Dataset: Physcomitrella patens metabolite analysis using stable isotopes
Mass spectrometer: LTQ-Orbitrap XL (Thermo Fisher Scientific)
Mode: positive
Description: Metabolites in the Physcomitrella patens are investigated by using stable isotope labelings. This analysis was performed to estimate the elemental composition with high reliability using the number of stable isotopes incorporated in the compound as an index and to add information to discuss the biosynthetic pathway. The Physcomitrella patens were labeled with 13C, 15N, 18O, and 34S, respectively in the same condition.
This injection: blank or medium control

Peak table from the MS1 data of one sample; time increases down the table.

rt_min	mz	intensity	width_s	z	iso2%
56.55	473.236	1.1e4	48	-	-
56.55	855.207	9.7e3	59	-	-
56.55	519.402	9.6e3	43	-	-
56.55	469.205	9.5e3	40	-	-
56.55	689.496	9.0e3	30	-	-
56.55	489.231	8.1e3	35	-	-
56.55	649.465	7.8e3	38	-	-
56.55	517.387	7.3e3	24	-	-
56.55	573.288	7.2e3	51	-	-
56.55	599.304	6.8e3	32	-	-
56.55	171.149	6.3e3	43	-	-
56.55	537.303	6.3e3	22	-	-
56.55	603.299	4.8e3	11	-	-
56.60	475.376	1.1e4	27	-	-
56.60	583.272	8.7e3	38	-	-
56.60	691.512	7.8e3	24	-	-
56.60	357.152	7.3e3	32	-	-
56.60	433.365	7.1e3	19	-	-
56.60	431.350	6.9e3	38	-	-
56.60	589.444	6.9e3	32	-	-
56.60	313.162	6.8e3	38	-	-
56.60	537.267	6.7e3	27	-	-
56.60	661.501	6.5e3	35	-	-
56.60	587.304	6.3e3	30	-	-
56.60	355.173	6.2e3	32	-	-
56.60	630.530	6.2e3	24	-	-
56.60	493.241	5.7e3	27	-	-
56.60	603.496	5.5e3	22	-	-
56.60	449.252	5.0e3	22	-	-
56.64	411.199	1.4e4	35	-	-
56.64	341.157	1.3e4	35	-	-
56.64	481.242	1.2e4	54	-	-
56.64	630.191	1.1e4	67	-	-
56.64	541.298	1.1e4	70	-	-
56.64	685.436	1.0e4	40	-	-
56.64	465.246	9.6e3	59	-	-
56.64	383.168	9.3e3	35	-	-
56.64	1160.342	9.3e3	75	1	88
56.64	525.267	9.2e3	46	-	-
56.64	577.444	9.0e3	32	-	-
56.64	461.236	8.2e3	24	-	-
56.64	541.262	8.1e3	35	-	-
56.64	567.278	7.0e3	62	-	-
56.64	931.223	6.5e3	30	-	-
56.64	323.146	6.2e3	30	-	-
56.64	731.543	6.2e3	22	-	-
56.64	531.402	6.1e3	24	-	-
56.64	1004.245	6.1e3	27	-	-
56.64	507.294	6.1e3	27	-	-
56.64	677.496	6.1e3	40	-	-
56.64	461.360	6.0e3	32	-	-
56.64	543.277	6.0e3	22	-	-
56.64	527.283	5.7e3	19	-	-
56.64	450.233	5.2e3	16	-	-
56.64	749.517	5.1e3	27	-	-
56.69	415.194	1.3e4	46	-	-
56.69	387.199	1.3e4	35	-	-
56.69	399.199	1.3e4	43	-	-
56.69	453.210	1.3e4	32	-	-
56.69	495.257	1.2e4	65	-	-
56.69	569.293	1.2e4	24	-	-
56.69	1021.644	1.2e4	70	-	-
56.69	471.220	1.2e4	40	-	-
56.69	619.454	1.1e4	40	-	-
56.69	515.246	1.0e4	67	-	-
56.69	1019.218	1.0e4	40	1	-
56.69	527.246	1.0e4	59	-	-
56.69	781.188	1.0e4	59	1	-
56.69	423.199	9.9e3	48	-	-
56.69	413.178	9.8e3	43	-	-
56.69	338.217	9.2e3	56	-	-
56.69	575.428	9.2e3	43	-	-
56.69	525.303	9.1e3	38	-	-
56.69	485.272	8.7e3	54	-	-
56.69	1089.322	8.7e3	56	-	-
56.69	365.193	8.6e3	35	-	-
56.69	485.236	8.5e3	38	-	-
56.69	481.278	8.3e3	59	-	-
56.69	613.319	8.1e3	38	-	-
56.69	571.309	7.9e3	48	-	-
56.69	675.516	7.8e3	27	-	-
56.69	642.494	7.8e3	16	-	-
56.69	440.410	7.7e3	46	-	-
56.69	603.459	7.6e3	54	-	-
56.69	423.235	7.6e3	59	-	-
56.69	533.257	7.4e3	27	-	-
56.69	425.178	7.2e3	30	-	-
56.69	595.309	7.0e3	40	-	-
56.69	509.236	7.0e3	43	-	-
56.69	531.438	7.0e3	19	-	-
56.69	401.178	6.9e3	32	-	-
56.69	621.433	6.6e3	62	-	-
56.69	479.225	6.4e3	19	-	-
56.69	799.158	6.2e3	11	-	-
56.69	477.231	6.0e3	40	-	-
56.69	593.438	5.7e3	19	-	-
56.69	509.309	5.6e3	35	-	-
56.69	577.407	5.2e3	32	-	-
56.73	511.251	1.4e4	48	-	-
56.73	459.220	1.3e4	56	-	-
56.73	369.188	1.3e4	46	-	-
56.73	529.262	1.1e4	51	-	-
56.73	409.220	1.1e4	59	-	-
56.73	856.207	1.0e4	13	-	-
56.73	409.183	9.2e3	51	-	-
56.73	467.225	9.2e3	67	-	-
56.73	553.262	8.2e3	35	-	-
56.73	611.304	8.2e3	35	-	-
56.73	553.298	8.1e3	46	-	-
56.73	525.231	8.1e3	32	-	-
56.73	540.499	7.9e3	27	-	-
56.73	395.168	7.9e3	46	-	-
56.73	575.304	7.7e3	30	-	-
56.73	555.314	7.7e3	16	-	-
56.73	427.194	7.7e3	40	-	-
56.73	591.423	7.6e3	65	-	-
56.73	589.480	7.5e3	35	-	-
56.73	723.143	7.4e3	32	-	-
56.73	597.324	7.3e3	51	-	-
56.73	337.162	7.2e3	35	-	-
56.73	483.220	7.2e3	54	-	-
56.73	379.173	7.1e3	35	-	-
56.73	638.608	7.1e3	38	-	-
56.73	635.449	6.9e3	35	-	-
56.73	523.288	6.8e3	48	-	-
56.73	431.189	6.2e3	30	-	-
56.73	559.309	5.6e3	13	-	-
56.73	578.390	5.6e3	35	-	-
56.73	372.238	5.5e3	19	-	-
56.78	457.241	1.2e4	56	-	-
56.78	228.196	1.2e4	11	-	-
56.78	427.230	1.1e4	70	-	-
56.78	517.262	1.1e4	51	-	-
56.78	501.267	1.1e4	70	-	-
56.78	497.272	1.0e4	59	-	-
56.78	395.204	8.4e3	35	-	-
56.78	561.412	7.9e3	51	-	-
56.78	571.273	7.0e3	56	-	-
56.78	684.257	7.0e3	16	-	-
